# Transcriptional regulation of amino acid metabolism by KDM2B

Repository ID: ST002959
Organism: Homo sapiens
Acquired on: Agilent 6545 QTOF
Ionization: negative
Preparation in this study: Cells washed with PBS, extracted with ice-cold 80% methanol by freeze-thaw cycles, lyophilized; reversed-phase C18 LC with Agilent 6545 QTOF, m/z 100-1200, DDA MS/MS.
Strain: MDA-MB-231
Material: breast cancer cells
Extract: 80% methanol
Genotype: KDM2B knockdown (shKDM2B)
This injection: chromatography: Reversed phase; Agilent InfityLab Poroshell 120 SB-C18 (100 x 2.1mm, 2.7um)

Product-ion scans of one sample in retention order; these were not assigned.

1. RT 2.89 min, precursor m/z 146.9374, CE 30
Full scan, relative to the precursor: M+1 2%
{"ions": [[123.883, 198], [102.947, 1000], [87.924, 613]]}

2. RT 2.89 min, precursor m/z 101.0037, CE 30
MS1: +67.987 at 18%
{"ions": [[101.004, 1000], [70.394, 60], [70.067, 212], [60.359, 51]]}

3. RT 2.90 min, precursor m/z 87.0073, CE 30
{"ions": [[87.007, 1000], [80.096, 198], [77.061, 192], [72.901, 173]]}

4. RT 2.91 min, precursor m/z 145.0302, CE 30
{"ions": [[145.030, 1000], [101.004, 154], [87.024, 194]]}

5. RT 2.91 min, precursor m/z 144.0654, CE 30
{"ions": [[102.054, 455], [101.004, 534], [100.075, 298], [87.024, 1000], [58.028, 313]]}

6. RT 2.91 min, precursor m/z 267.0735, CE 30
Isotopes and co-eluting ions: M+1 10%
{"ions": [[267.075, 707], [231.879, 28], [136.034, 31], [135.030, 1000]]}

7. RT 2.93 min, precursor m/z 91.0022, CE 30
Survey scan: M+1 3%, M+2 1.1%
{"ions": [[83.691, 401], [81.955, 384], [71.279, 1000]]}

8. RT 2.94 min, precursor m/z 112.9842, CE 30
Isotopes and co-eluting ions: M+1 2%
{"ions": [[112.983, 45], [68.994, 1000]]}

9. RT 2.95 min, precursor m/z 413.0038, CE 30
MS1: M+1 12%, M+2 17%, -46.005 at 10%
{"ions": [[366.999, 107], [324.013, 74], [323.008, 1000], [268.076, 30], [267.075, 479], [234.954, 122], [230.958, 26], [206.962, 62], [190.967, 161], [186.970, 30], [135.030, 160]]}

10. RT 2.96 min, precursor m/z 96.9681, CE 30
{"ions": [[79.956, 38], [78.957, 1000]]}

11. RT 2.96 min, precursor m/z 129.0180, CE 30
{"ions": [[87.162, 279], [85.028, 743], [70.216, 1000], [59.346, 281]]}

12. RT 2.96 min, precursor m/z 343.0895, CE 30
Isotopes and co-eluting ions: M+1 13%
{"ions": [[268.076, 106], [267.075, 1000], [264.188, 53], [235.228, 45], [180.152, 42], [165.973, 32], [146.937, 39], [135.029, 276], [75.008, 172]]}

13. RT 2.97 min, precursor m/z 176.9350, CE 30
{"ions": [[176.935, 274], [175.004, 188], [174.007, 27], [158.925, 178], [146.026, 309], [141.867, 109], [133.030, 102], [131.014, 77], [113.001, 29], [101.004, 1000], [100.007, 146], [92.995, 35], [78.958, 458]]}

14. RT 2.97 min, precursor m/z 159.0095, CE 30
{"ions": [[159.010, 1000], [155.865, 12], [141.867, 18], [130.982, 44], [129.850, 10], [114.987, 17], [101.004, 142], [100.007, 66], [97.064, 12], [75.007, 14], [71.884, 13]]}

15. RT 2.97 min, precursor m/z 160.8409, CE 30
{"ions": [[160.840, 1000], [158.843, 60], [157.862, 42], [157.051, 18], [155.863, 19], [143.864, 23], [141.867, 36], [136.032, 17], [125.872, 50], [116.998, 40], [101.004, 519], [100.007, 115], [99.043, 26], [87.008, 26], [73.028, 25], [71.012, 23]]}

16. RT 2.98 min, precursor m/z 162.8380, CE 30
{"ions": [[162.838, 1000], [161.024, 26], [160.840, 43], [159.858, 46], [157.862, 73], [142.991, 21], [125.872, 27], [118.991, 127], [103.020, 27], [101.004, 48], [87.005, 58], [86.009, 35], [84.044, 47]]}

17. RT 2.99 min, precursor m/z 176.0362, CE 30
{"ions": [[176.034, 83], [174.009, 53], [158.925, 192], [146.961, 79], [146.026, 550], [145.029, 56], [133.030, 81], [132.034, 21], [131.014, 68], [113.001, 32], [101.004, 1000], [100.008, 245], [92.995, 30], [90.932, 23], [78.957, 483], [75.007, 41], [72.992, 27]]}

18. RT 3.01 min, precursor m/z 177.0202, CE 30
{"ions": [[175.004, 199], [174.009, 22], [158.925, 208], [146.026, 292], [141.867, 122], [133.029, 117], [131.015, 60], [118.898, 34], [113.000, 22], [101.004, 1000], [100.008, 112], [92.995, 30], [90.932, 30], [78.957, 540]]}

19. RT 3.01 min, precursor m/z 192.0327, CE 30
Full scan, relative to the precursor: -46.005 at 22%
{"ions": [[192.032, 62], [160.842, 26], [158.045, 36], [147.939, 84], [146.937, 253], [115.058, 32], [114.054, 750], [105.919, 23], [103.948, 107], [102.947, 1000], [90.932, 283], [89.003, 35], [87.924, 93], [72.992, 26], [71.012, 30]]}

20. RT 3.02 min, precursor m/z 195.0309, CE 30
{"ions": [[195.030, 23], [193.015, 33], [190.999, 25], [160.840, 1000], [158.845, 23], [130.991, 44], [118.898, 35], [116.998, 24], [92.928, 77], [89.003, 65], [61.009, 33]]}

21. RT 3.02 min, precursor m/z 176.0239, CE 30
{"ions": [[174.007, 59], [158.925, 177], [146.960, 269], [146.026, 648], [145.029, 110], [133.029, 85], [132.034, 31], [130.943, 140], [118.965, 27], [117.035, 30], [103.918, 24], [101.004, 1000], [100.007, 257], [90.932, 22], [78.958, 477], [75.007, 46], [72.992, 50]]}

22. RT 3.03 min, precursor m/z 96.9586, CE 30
{"ions": [[96.958, 724], [79.956, 36], [78.957, 1000]]}

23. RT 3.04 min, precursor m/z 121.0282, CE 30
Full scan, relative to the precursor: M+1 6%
{"ions": [[121.028, 1000], [112.935, 27], [54.018, 26], [51.024, 26], [50.076, 26]]}

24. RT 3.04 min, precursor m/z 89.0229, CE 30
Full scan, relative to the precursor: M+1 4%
{"ions": [[89.023, 1000], [87.008, 40], [72.992, 22], [72.090, 15], [71.012, 19], [60.992, 25]]}

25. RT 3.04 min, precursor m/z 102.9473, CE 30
{"ions": [[91.497, 357], [88.129, 321], [87.924, 1000], [68.560, 335], [57.033, 596], [52.463, 352]]}

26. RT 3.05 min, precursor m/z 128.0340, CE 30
{"ions": [[128.034, 1000], [71.505, 310]]}

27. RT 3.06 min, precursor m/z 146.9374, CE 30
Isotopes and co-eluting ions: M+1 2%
{"ions": [[139.935, 109], [125.046, 93], [103.918, 112], [102.947, 1000], [101.004, 136], [90.932, 142], [87.924, 531]]}

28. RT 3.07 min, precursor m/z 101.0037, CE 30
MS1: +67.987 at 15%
{"ions": [[101.003, 1000], [72.141, 83], [69.791, 63], [50.747, 70]]}

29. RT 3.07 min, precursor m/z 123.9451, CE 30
{"ions": [[81.866, 894], [72.900, 1000], [60.694, 862]]}

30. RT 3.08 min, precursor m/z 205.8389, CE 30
{"ions": [[205.840, 45], [202.927, 41], [176.970, 49], [176.036, 39], [170.869, 21], [161.849, 473], [160.953, 23], [160.841, 322], [159.008, 77], [157.862, 1000], [130.943, 78], [125.872, 824], [122.892, 22], [117.035, 38], [115.943, 23], [103.918, 31], [101.924, 21], [101.003, 88], [75.007, 34], [72.992, 23]]}

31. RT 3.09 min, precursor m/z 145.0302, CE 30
{"ions": [[145.030, 1000], [101.004, 163], [87.024, 223]]}

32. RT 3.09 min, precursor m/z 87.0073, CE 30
{"ions": [[87.008, 1000], [74.623, 209], [71.352, 468]]}

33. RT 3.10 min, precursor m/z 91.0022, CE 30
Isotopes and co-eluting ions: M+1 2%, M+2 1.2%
{"ions": [[88.451, 488], [71.305, 1000], [67.134, 469], [63.797, 478], [61.891, 444], [52.998, 483]]}

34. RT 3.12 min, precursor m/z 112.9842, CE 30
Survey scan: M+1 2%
{"ions": [[112.984, 59], [68.994, 1000]]}

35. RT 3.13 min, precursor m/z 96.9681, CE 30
{"ions": [[79.956, 23], [78.957, 1000]]}

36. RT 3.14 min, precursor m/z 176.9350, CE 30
{"ions": [[176.935, 219], [175.004, 191], [174.009, 33], [158.925, 133], [146.026, 403], [141.867, 141], [133.029, 111], [131.015, 61], [118.898, 29], [113.001, 29], [101.004, 1000], [100.008, 132], [92.995, 29], [78.957, 372]]}

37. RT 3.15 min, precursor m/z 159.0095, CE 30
{"ions": [[159.010, 1000], [155.865, 23], [153.868, 13], [141.867, 26], [130.982, 58], [129.868, 12], [115.019, 16], [101.004, 163], [100.008, 76], [97.064, 13], [71.884, 25], [61.987, 11], [58.032, 10]]}

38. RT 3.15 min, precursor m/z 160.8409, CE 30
{"ions": [[160.840, 1000], [158.843, 62], [157.862, 49], [155.865, 26], [143.864, 17], [141.867, 27], [132.980, 28], [125.872, 39], [116.999, 43], [101.004, 469], [100.007, 73], [99.043, 26], [87.924, 17], [87.008, 21], [72.992, 37], [59.012, 20], [57.033, 31]]}

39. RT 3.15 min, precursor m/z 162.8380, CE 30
{"ions": [[162.838, 1000], [160.840, 61], [159.860, 20], [158.837, 20], [157.862, 57], [143.864, 15], [142.991, 22], [127.870, 26], [125.872, 39], [118.991, 101], [103.919, 23], [103.000, 22], [101.004, 37], [87.005, 49], [74.953, 21], [72.901, 18]]}

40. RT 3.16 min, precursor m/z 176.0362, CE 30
{"ions": [[176.034, 92], [174.007, 56], [158.924, 172], [146.959, 106], [146.026, 564], [145.029, 44], [133.029, 76], [132.034, 24], [131.014, 83], [117.035, 24], [113.001, 25], [103.919, 21], [101.004, 1000], [100.008, 288], [92.994, 29], [78.957, 463], [75.007, 33], [70.993, 26]]}

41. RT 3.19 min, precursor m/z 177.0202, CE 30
{"ions": [[175.004, 183], [174.007, 33], [158.925, 176], [147.029, 26], [146.026, 281], [141.867, 126], [133.030, 73], [131.015, 68], [118.898, 27], [116.927, 21], [115.919, 22], [113.001, 38], [101.004, 1000], [100.008, 127], [90.932, 25], [78.957, 425]]}

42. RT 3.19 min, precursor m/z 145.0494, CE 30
{"ions": [[110.867, 195], [101.004, 848], [87.024, 1000]]}

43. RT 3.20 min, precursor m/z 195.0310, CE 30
{"ions": [[193.015, 25], [190.999, 22], [165.892, 21], [160.840, 1000], [158.845, 28], [130.991, 57], [118.898, 25], [116.998, 33], [92.928, 82], [89.003, 74], [61.009, 38]]}

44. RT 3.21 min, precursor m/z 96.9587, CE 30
{"ions": [[96.958, 712], [79.956, 21], [78.957, 1000]]}

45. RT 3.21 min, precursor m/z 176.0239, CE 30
{"ions": [[174.007, 42], [158.925, 168], [147.965, 20], [146.959, 283], [146.026, 606], [145.028, 82], [133.029, 91], [130.943, 130], [130.018, 31], [118.965, 41], [117.035, 21], [103.919, 47], [101.004, 1000], [100.007, 309], [92.994, 22], [78.957, 408], [75.007, 65], [72.992, 33]]}

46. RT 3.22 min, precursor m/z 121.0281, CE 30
{"ions": [[121.028, 1000], [119.145, 24], [118.776, 24], [118.379, 25], [85.247, 23], [76.632, 25], [74.168, 23], [72.552, 28], [62.949, 23]]}

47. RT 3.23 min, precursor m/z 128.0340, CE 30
{"ions": [[128.034, 1000], [81.066, 286], [72.087, 364]]}

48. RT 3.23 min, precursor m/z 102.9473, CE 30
{"ions": [[87.924, 1000], [57.033, 378], [52.012, 300]]}

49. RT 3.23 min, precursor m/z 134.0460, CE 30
{"ions": [[134.047, 1000], [116.954, 63], [107.035, 164], [86.758, 63], [71.379, 56], [71.195, 106]]}

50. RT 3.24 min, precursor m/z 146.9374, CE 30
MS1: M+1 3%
{"ions": [[103.919, 123], [102.947, 1000], [101.004, 146], [87.924, 491], [76.063, 115]]}

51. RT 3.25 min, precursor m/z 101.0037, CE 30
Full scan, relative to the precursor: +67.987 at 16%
{"ions": [[101.004, 1000], [73.016, 52], [57.033, 58]]}
